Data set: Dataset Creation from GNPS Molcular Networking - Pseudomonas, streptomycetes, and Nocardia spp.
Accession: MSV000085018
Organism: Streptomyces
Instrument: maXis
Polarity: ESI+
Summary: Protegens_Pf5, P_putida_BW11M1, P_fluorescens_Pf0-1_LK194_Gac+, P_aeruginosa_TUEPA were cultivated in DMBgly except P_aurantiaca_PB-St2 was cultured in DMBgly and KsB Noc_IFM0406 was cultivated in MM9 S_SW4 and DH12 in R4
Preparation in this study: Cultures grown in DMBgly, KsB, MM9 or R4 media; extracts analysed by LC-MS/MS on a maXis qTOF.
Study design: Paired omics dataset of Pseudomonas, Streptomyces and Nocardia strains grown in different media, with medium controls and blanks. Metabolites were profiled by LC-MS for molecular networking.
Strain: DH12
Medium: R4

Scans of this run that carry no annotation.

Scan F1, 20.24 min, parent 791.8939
(300.1925,1000)
(203.1394,251)
(301.1957,172)
(399.2606,118)
(268.1663,99)
(282.1814,73)
(314.1723,71)
(197.1288,65)
(316.1872,43)
(70.0654,41)

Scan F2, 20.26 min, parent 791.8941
(300.1924,1000)
(203.1396,194)
(301.1955,134)
(399.2610,124)
(314.1725,84)
(268.1667,82)
(282.1825,66)
(70.0651,52)
(413.2408,45)
(197.1293,40)
(400.2653,34)
(316.1878,34)
(282.1453,32)

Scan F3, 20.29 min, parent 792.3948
(300.1925,1000)
(203.1394,233)
(301.1951,138)
(399.2605,130)
(314.1714,115)
(268.1665,78)
(282.1819,60)
(70.0650,55)
(413.2408,48)
(282.1451,43)
(197.1288,43)
(72.0809,34)
(169.0970,30)

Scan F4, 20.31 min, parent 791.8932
(300.1925,1000)
(203.1391,221)
(301.1958,153)
(399.2608,102)
(314.1714,102)
(268.1660,95)
(70.0654,56)
(197.1294,49)
(282.1821,46)
(413.2398,38)
(282.1461,32)
(316.1875,32)
(100.0398,31)

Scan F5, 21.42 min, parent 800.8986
(300.1925,1000)
(314.1717,270)
(203.1394,264)
(301.1957,158)
(316.1873,129)
(496.2770,122)
(413.2403,115)
(399.2610,86)
(482.2981,85)
(282.1453,84)
(70.0652,83)
(197.1290,71)
(268.1661,69)
(296.1613,61)

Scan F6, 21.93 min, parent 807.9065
(300.1923,1000)
(203.1392,281)
(314.1715,223)
(301.1961,174)
(413.2403,125)
(70.0652,109)
(399.2616,102)
(316.1873,93)
(215.1434,92)
(268.1665,79)
(435.2226,76)
(282.1452,74)
(197.1293,73)
(328.1913,69)

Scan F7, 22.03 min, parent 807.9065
(300.1924,1000)
(203.1395,282)
(314.1716,229)
(301.1955,170)
(413.2402,142)
(70.0651,115)
(282.1457,93)
(197.1291,83)
(316.1876,78)
(807.9102,70)
(399.2607,67)
(268.1656,62)
(496.2771,53)
(100.0394,48)

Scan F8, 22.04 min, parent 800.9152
(300.1924,1000)
(203.1394,252)
(301.1959,146)
(314.1721,135)
(399.2609,109)
(268.1660,90)
(70.0652,86)
(413.2404,75)
(197.1290,70)
(282.1451,56)
(316.1870,45)
(282.1815,44)
(169.0974,41)
(169.1340,40)

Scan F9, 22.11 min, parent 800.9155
(300.1922,1000)
(203.1394,252)
(301.1956,140)
(314.1718,131)
(399.2607,103)
(70.0652,93)
(268.1662,93)
(413.2403,86)
(197.1289,75)
(282.1452,52)
(169.0970,45)
(100.0394,40)
(282.1815,40)
(169.1338,40)

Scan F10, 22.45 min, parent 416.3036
(221.1516,1000)
(255.1273,213)
(237.1167,158)
(222.1552,84)
(273.1379,58)
(181.1590,48)
(163.1485,45)
(199.1697,38)

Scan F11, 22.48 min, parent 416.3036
(221.1516,1000)
(255.1273,193)
(237.1167,142)
(222.1552,87)
(273.1379,58)
(181.1591,45)
(163.1484,41)
(199.1696,39)

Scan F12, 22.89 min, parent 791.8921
(300.1923,1000)
(203.1394,257)
(314.1715,178)
(301.1958,171)
(399.2607,113)
(268.1662,84)
(70.0651,60)
(197.1291,58)
(413.2408,56)
(282.1461,52)
(282.1823,45)
(86.0967,44)
(72.0808,43)
(145.0649,39)

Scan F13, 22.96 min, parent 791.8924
(300.1922,1000)
(203.1391,281)
(314.1717,173)
(301.1957,135)
(399.2605,99)
(70.0653,86)
(268.1657,75)
(413.2405,71)
(282.1448,64)
(197.1286,63)
(282.1810,47)
(315.1742,43)
(86.0962,34)
(296.1613,33)

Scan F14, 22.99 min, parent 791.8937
(300.1924,1000)
(203.1396,285)
(314.1716,210)
(301.1953,164)
(399.2602,105)
(268.1662,91)
(413.2400,81)
(70.0651,74)
(197.1286,68)
(282.1454,68)
(282.1824,55)
(145.0648,46)
(204.1429,39)
(132.1018,38)

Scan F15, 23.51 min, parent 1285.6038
(857.3832,1000)
(956.4522,955)
(558.1989,601)
(957.4547,580)
(858.3867,515)
(300.1922,509)
(459.1303,358)
(399.2608,328)
(970.4314,220)
(958.4575,192)
(559.2019,182)
(657.2672,156)
(859.3896,146)
(971.4330,124)

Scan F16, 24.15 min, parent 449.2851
(449.2883,1000)
(235.1670,306)
(236.1706,75)
(337.1631,18)
(237.1730,11)

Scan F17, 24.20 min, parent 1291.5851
(1291.5973,1000)
(654.2860,635)
(654.7872,616)
(655.2892,306)
(655.7895,113)
(597.7435,91)
(858.3889,78)
(857.3832,67)
(656.2891,59)
(598.2484,49)
(859.3928,41)
(558.1981,41)
(459.1321,40)
(300.1917,38)

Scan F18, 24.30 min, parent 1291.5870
(1291.5981,1000)
(654.2857,747)
(654.7880,729)
(655.2885,452)
(655.7906,177)
(597.7437,100)
(656.2886,73)
(598.2465,71)
(857.3817,66)
(858.3860,59)
(300.1927,40)
(1270.6184,38)
(656.7838,37)
(459.1299,36)

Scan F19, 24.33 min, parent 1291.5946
(1291.5973,1000)
(654.7876,687)
(654.2857,670)
(655.2888,333)
(655.7894,130)
(857.3826,87)
(858.3868,79)
(597.7440,74)
(656.2870,65)
(598.2443,64)
(300.1918,61)
(1270.6176,43)
(1269.6099,40)
(656.7870,38)

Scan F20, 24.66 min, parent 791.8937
(300.1923,1000)
(203.1395,307)
(314.1716,272)
(301.1958,160)
(413.2413,102)
(70.0650,87)
(399.2611,81)
(268.1657,75)
(282.1458,75)
(282.1823,60)
(296.1617,53)
(197.1292,50)
(86.0965,49)
(145.0652,48)

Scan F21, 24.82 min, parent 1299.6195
(857.3835,1000)
(956.4517,665)
(858.3867,570)
(957.4550,404)
(300.1920,401)
(558.1991,346)
(399.2611,298)
(459.1309,260)
(859.3896,149)
(970.4320,146)
(1299.6281,132)
(958.4574,130)
(559.2016,100)
(901.3730,91)

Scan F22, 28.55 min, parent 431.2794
(263.0931,1000)
(431.2808,966)
(264.0966,135)
(429.3192,97)
(171.0989,83)
(265.0882,62)
(140.0804,38)
(311.2944,35)

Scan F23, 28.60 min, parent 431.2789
(263.0931,1000)
(431.2811,810)
(429.3191,137)
(264.0968,96)
(265.0933,62)
(322.3113,58)
(171.0997,43)
(89.0597,43)
(311.2964,30)

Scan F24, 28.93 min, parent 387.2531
(387.2548,1000)
(219.0666,905)
(385.2918,79)
(220.0707,67)
(221.0630,38)

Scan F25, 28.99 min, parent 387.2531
(219.0666,1000)
(387.2547,749)
(220.0700,76)
(221.0630,41)

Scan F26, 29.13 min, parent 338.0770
(167.9937,1000)
(224.0204,994)
(191.1073,785)
(206.0098,404)
(180.0519,261)
(191.9944,219)
(76.0758,186)
(225.0233,165)
(135.0817,145)
(207.0179,139)
(210.0057,131)
(267.1393,123)
(173.0955,106)
(168.9972,104)

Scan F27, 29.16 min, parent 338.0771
(224.0204,1000)
(167.9937,943)
(191.1071,591)
(206.0101,268)
(180.0522,242)
(135.0802,188)
(76.0762,185)
(179.9945,146)
(191.9942,132)
(322.3107,126)
(225.0237,122)
(169.9898,120)
(267.1386,118)
(207.0164,117)

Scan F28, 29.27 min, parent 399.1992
(399.2012,1000)
(299.1918,60)
(311.2946,51)
(109.1003,45)
(192.9567,41)
(397.3213,40)
(262.1863,37)
(217.0292,34)
(283.2603,33)
(234.0723,33)
(397.2798,33)
(89.0590,32)
(281.1779,30)
(267.0899,27)

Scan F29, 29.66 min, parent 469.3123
(469.3146,1000)
(89.0602,16)
(333.1880,13)
(325.2003,12)
(327.0779,11)
(81.0309,9)
(369.1265,8)
(83.0853,8)
(101.0597,8)
(103.0753,7)
(105.0706,7)
(467.3129,7)
(97.1012,6)
(71.0859,6)

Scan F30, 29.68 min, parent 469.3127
(469.3148,1000)
(105.0693,16)
(333.1894,15)
(369.1256,15)
(289.1628,14)
(89.0596,12)
(85.1010,10)
(466.4389,8)
(67.0539,8)
(83.0848,7)
(327.0791,7)
(385.1783,7)
(59.0491,7)
(304.1410,7)

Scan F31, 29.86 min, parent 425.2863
(425.2881,1000)
(301.1424,36)
(303.1373,17)
(189.0172,15)
(304.1415,10)
(240.1149,8)
(385.1793,8)
(315.1217,7)
(127.1133,6)
(302.1506,6)
(105.0696,6)
(226.0952,6)

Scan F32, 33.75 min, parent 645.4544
(643.4763,1000)
(645.4550,691)
(117.0913,43)
(59.0495,34)
(99.0803,30)

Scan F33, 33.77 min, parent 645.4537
(645.4565,1000)
(643.4759,859)
(89.0603,59)
(81.0314,53)
(117.0907,50)
(103.0761,34)
(99.0815,33)
(205.1423,26)

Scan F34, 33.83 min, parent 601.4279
(599.4510,1000)
(601.4291,907)
(261.1895,68)

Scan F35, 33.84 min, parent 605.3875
(605.3896,1000)
(602.4324,46)
(437.2001,28)
(603.4335,27)
(311.2969,13)
(81.0315,9)
(103.0757,8)
(117.0906,8)
(601.4266,6)
(345.2087,6)
(433.2796,6)
(143.1091,5)

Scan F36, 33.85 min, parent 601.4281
(601.4301,1000)
(599.4507,620)
(261.1898,133)
(437.1999,65)
(305.2154,34)
(262.1921,26)
(117.0920,22)
(93.0014,20)

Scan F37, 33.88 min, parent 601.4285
(601.4297,1000)
(599.4495,497)
(261.1887,191)
(305.2153,81)
(437.2001,59)
(93.0002,51)
(81.0306,32)
(262.1938,32)
(345.2073,27)
(371.2230,24)
(85.1012,20)
(87.0442,19)
(103.0749,16)
(133.0849,15)

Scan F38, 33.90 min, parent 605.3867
(605.3892,1000)
(602.4340,23)
(437.1991,20)
(603.4347,16)
(345.2072,7)
(103.0745,7)
(101.0594,7)
(81.0309,6)
(601.4250,6)
(371.2228,5)

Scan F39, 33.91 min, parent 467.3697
(467.3718,1000)
(423.3452,6)

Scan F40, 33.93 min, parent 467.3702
(467.3718,1000)
(466.5359,164)
(467.5382,59)

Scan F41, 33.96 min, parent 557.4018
(557.4042,1000)
(555.4236,342)
(393.1773,47)
(89.0599,25)
(517.3347,22)
(539.3807,15)
(207.1122,13)
(555.3959,12)
(193.1199,11)
(261.1876,11)

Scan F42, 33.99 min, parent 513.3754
(513.3773,1000)
(511.3982,446)

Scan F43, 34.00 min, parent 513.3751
(513.3773,1000)
(511.3977,322)

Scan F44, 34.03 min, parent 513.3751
(513.3778,1000)
(511.3983,210)
(124.0869,12)
(89.0590,11)
(511.3572,7)
(466.3311,7)
(97.1013,6)

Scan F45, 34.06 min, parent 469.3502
(469.3507,1000)
(467.3717,271)
(466.5355,133)
(467.5397,95)
(382.2770,17)
(365.3027,14)
(423.3437,12)
(429.2901,12)
(325.2095,9)
(239.1505,8)

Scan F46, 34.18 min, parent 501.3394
(499.3978,1000)
(283.1701,158)

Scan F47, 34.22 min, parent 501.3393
(499.3976,1000)
(283.1713,164)
(501.3417,36)
(284.1737,33)

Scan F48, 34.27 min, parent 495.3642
(495.3673,1000)
(85.1011,39)
(101.0712,37)
(492.5478,35)
(492.3090,26)
(89.0595,25)
(429.2933,24)
(71.0858,24)
(493.3143,23)
(430.3337,19)
(479.3558,19)
(493.3353,19)
(201.1665,18)
(429.2753,15)

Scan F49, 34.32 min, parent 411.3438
(411.3452,1000)
(298.2162,47)
(301.1403,29)
(409.3290,25)
(189.0206,14)
(191.9878,13)
(299.2207,13)
(372.1649,13)
(200.0356,11)
(409.3646,10)
(409.2533,10)
(219.1367,9)
(211.1444,9)
(211.0882,8)

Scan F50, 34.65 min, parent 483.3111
(481.3867,1000)
(441.2990,109)
(159.0101,102)
(398.2771,48)
(232.1697,38)
(480.4601,36)
(442.3050,34)

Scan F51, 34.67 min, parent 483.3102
(481.3871,1000)
(159.0086,96)
(397.2775,93)
(441.2997,88)
(442.3023,82)
(398.2849,32)

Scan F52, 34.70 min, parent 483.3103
(481.3872,1000)
(441.2988,133)
(159.0088,131)
(397.2744,51)
(442.3020,46)
(398.2802,31)

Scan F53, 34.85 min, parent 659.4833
(591.4968,1000)
(592.5002,392)
(90.9765,115)
(593.5026,88)
(117.0913,59)
(101.0600,37)
(81.0310,35)
(313.2728,30)
(103.0753,30)

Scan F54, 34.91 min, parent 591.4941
(591.4976,1000)
(87.0441,267)
(421.2061,232)
(588.4598,197)
(59.0486,189)
(589.3867,182)
(81.0311,181)
(313.2711,176)
(207.1135,175)
(589.4023,161)
(117.0911,159)
(589.4308,158)
(83.0849,152)
(103.0745,145)

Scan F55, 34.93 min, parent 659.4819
(591.4971,1000)
(592.5007,400)
(90.9768,112)
(593.5029,76)
(81.0312,35)

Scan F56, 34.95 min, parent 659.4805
(591.4968,1000)
(592.5005,370)
(90.9769,106)
(593.5033,77)

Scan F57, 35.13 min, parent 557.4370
(557.4395,1000)
(555.4224,223)
(89.0592,22)
(369.3028,16)
(467.3662,11)
(309.2776,9)
(421.3312,8)
(555.2798,7)

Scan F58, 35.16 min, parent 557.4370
(557.4396,1000)
(555.4239,223)
(309.2821,13)
(101.0713,12)
(117.0906,10)
(421.3304,10)
(89.0603,9)
(494.3967,9)
(195.1005,9)
(555.3846,9)
(190.0615,7)
(489.3609,7)
(555.4883,7)

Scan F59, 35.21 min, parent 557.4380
(557.4392,1000)
(555.4240,225)
(327.2542,19)
(493.3492,19)
(309.2799,16)
(101.0699,11)
(349.2371,11)

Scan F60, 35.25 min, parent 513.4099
(513.4140,1000)
(511.3971,378)
(89.0596,25)
(101.0720,25)
(511.3580,19)
(90.9769,17)
(511.5047,14)

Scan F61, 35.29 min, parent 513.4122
(513.4131,1000)
(511.3969,473)
(101.0705,17)
(510.3844,15)

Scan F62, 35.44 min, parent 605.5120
(605.5105,1000)
(297.2785,299)
(81.0307,282)
(603.4094,274)
(433.2969,222)
(59.0491,198)
(283.2628,172)
(71.0855,170)
(103.0756,159)
(195.0988,159)
(387.2371,148)
(602.4577,146)
(447.2971,144)
(89.0604,143)

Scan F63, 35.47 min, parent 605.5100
(605.5124,1000)
(81.0309,303)
(117.0914,296)
(297.2784,285)
(433.2916,225)
(603.4129,206)
(603.9068,199)
(491.3174,189)
(411.3483,182)
(195.0996,179)
(59.0496,178)
(431.2624,178)
(503.3206,173)
(69.0695,172)

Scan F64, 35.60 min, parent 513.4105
(513.4133,1000)
(511.3967,368)
(443.3108,59)
(511.3644,16)
(444.3148,12)

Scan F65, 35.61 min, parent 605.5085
(605.5121,1000)
(603.4091,185)
(117.0917,155)
(491.3141,154)
(297.2766,149)
(331.2091,137)
(389.2499,133)
(81.0320,131)
(59.0489,117)
(283.2651,115)
(563.3779,101)
(99.0811,99)
(549.3620,96)
(603.4626,92)

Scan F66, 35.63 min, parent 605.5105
(605.5122,1000)
(81.0308,220)
(297.2801,214)
(117.0915,209)
(89.0602,173)
(99.0806,163)
(327.2295,148)
(87.0447,143)
(389.2526,141)
(283.2634,138)
(603.4055,136)
(505.3375,126)
(447.2901,125)
(603.9120,122)

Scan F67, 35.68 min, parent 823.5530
(823.5579,1000)
(117.0912,561)
(103.0754,456)
(115.0753,454)
(81.0313,404)
(99.0805,374)
(447.2927,359)
(186.1245,306)
(89.0593,293)
(87.0439,261)
(491.3193,257)
(59.0489,257)
(505.3358,255)
(549.3629,246)

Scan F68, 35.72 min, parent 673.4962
(605.5121,1000)
(606.5162,401)
(671.5071,136)
(90.9767,92)
(607.5193,86)

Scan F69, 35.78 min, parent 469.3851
(469.3866,1000)
(279.8983,404)
(467.3719,278)
(281.8956,137)
(289.8943,63)
(280.8974,33)
(215.9539,29)
(291.8915,24)
(89.0600,20)
(466.5337,16)
(227.9549,16)
(246.9153,14)
(261.8898,13)

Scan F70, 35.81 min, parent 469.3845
(469.3867,1000)
(279.8983,281)
(467.3716,223)
(281.8955,133)
(215.9544,48)
(289.8951,47)
(291.8920,28)
(261.8867,28)
(280.9000,17)
(466.5371,14)
(282.8983,13)
(225.9522,11)
(304.9095,11)
(246.9182,11)

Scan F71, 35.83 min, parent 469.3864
(469.3869,1000)
(279.8987,269)
(467.3714,165)
(281.8977,91)
(215.9530,22)
(302.9128,21)
(225.9504,17)
(280.9023,17)
(289.8940,15)
(466.5349,15)
(261.8902,14)
(291.8918,12)
(90.9769,10)
(217.9502,10)

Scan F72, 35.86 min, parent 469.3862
(469.3875,1000)
(279.8979,161)
(467.3710,119)
(281.8963,89)
(215.9546,32)
(289.8947,26)
(133.1022,21)
(280.8999,19)
(466.5379,14)
(228.9080,13)
(217.9488,12)
(467.5440,11)
(261.8882,10)
(466.4435,9)

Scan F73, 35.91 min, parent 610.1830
(355.0703,1000)
(239.0949,358)
(356.0707,341)
(299.0632,325)
(285.0104,260)
(357.0691,217)
(221.0850,206)
(73.0469,181)
(266.9997,146)
(286.0101,124)
(418.9949,116)
(281.0512,113)
(415.0358,102)
(300.0627,86)

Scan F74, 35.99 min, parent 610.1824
(355.0700,1000)
(356.0707,332)
(285.0102,285)
(239.0954,277)
(299.0619,269)
(221.0850,234)
(357.0681,195)
(266.9991,165)
(73.0467,161)
(281.0511,112)
(418.9969,83)
(286.0106,81)
(400.9851,72)
(344.9769,71)

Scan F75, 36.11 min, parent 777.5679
(777.5709,1000)
(394.3482,9)
(89.0598,8)
(707.5228,7)

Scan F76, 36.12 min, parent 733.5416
(733.5444,1000)
(89.0597,5)

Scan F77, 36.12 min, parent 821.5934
(821.5968,1000)
(394.3468,12)
(117.0910,10)
(89.0600,8)
(689.5181,7)
(81.0312,5)
(99.0803,5)
(103.0756,5)

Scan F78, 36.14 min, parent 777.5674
(777.5706,1000)
(89.0596,7)
(707.5223,6)

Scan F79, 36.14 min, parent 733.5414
(733.5444,1000)
(89.0598,6)

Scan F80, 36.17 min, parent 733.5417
(733.5443,1000)
(89.0599,5)

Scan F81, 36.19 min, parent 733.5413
(733.5442,1000)
(89.0598,7)

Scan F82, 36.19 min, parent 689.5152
(689.5180,1000)
(89.0601,5)

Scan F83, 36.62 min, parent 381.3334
(381.3345,1000)
(199.9664,41)
(201.9640,9)
(214.8924,7)
(90.9767,7)
(294.2215,7)
(308.2322,6)
(144.9990,5)

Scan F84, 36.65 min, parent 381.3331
(381.3342,1000)
(199.9655,36)
(107.9663,10)
(90.9756,7)
(201.9633,6)
(294.2235,6)
(310.2475,6)
(280.2044,5)
(289.2299,5)
(95.0867,5)
(195.1927,5)
(336.2914,5)

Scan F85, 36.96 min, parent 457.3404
(233.0912,1000)
(120.9665,553)
(345.2176,347)
(455.3418,116)
(413.2682,68)
(346.2208,65)
(234.0965,51)
(255.0577,48)
(73.0275,47)
(389.2487,38)
(352.2663,37)
(303.1535,33)
(455.3852,33)
(144.9969,31)

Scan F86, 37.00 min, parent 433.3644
(98.9841,1000)
(433.3655,379)
(90.9765,232)
(71.0852,190)
(226.9508,57)
(162.9977,53)
(431.3470,46)
(116.9943,33)
(158.9631,33)

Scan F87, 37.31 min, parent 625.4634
(625.4655,1000)
(89.0600,47)
(312.3268,36)
(133.0856,34)
(81.0317,31)
(351.3003,26)
(491.3177,25)
(369.3099,23)
(103.0754,23)
(71.0859,21)
(117.0918,20)
(115.0869,19)
(59.0490,19)
(101.0707,18)

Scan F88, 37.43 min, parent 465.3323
(191.0291,1000)
(463.3067,817)
(189.0161,746)
(329.1677,690)
(462.4135,690)
(395.2217,516)
(227.1619,476)
(463.3351,476)
(427.2983,444)
(342.2341,413)
(395.2789,405)
(93.0691,397)
(329.2527,397)
(380.4203,397)

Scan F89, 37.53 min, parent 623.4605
(343.2228,1000)
(623.4623,428)
(344.2261,181)
(325.2121,104)
(620.9160,89)
(620.4135,77)
(621.4151,63)
(89.0598,53)
(489.3566,48)
(117.0911,43)
(326.2170,31)

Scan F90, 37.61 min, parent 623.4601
(343.2226,1000)
(623.4620,360)
(344.2260,206)
(325.2131,145)
(620.9139,125)
(489.3546,94)
(621.4156,76)
(620.4114,58)
(81.0314,53)
(89.0601,47)
(345.2283,33)
(607.4048,32)
(433.2791,31)

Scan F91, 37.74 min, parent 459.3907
(266.2851,1000)
(267.2903,300)
(459.3878,284)
(457.3493,250)
(71.0599,194)
(143.0159,186)
(153.1382,123)
(457.3262,117)
(119.0172,116)
(194.1921,111)
(112.0373,107)
(104.9997,74)
(208.2056,71)
(115.0208,68)
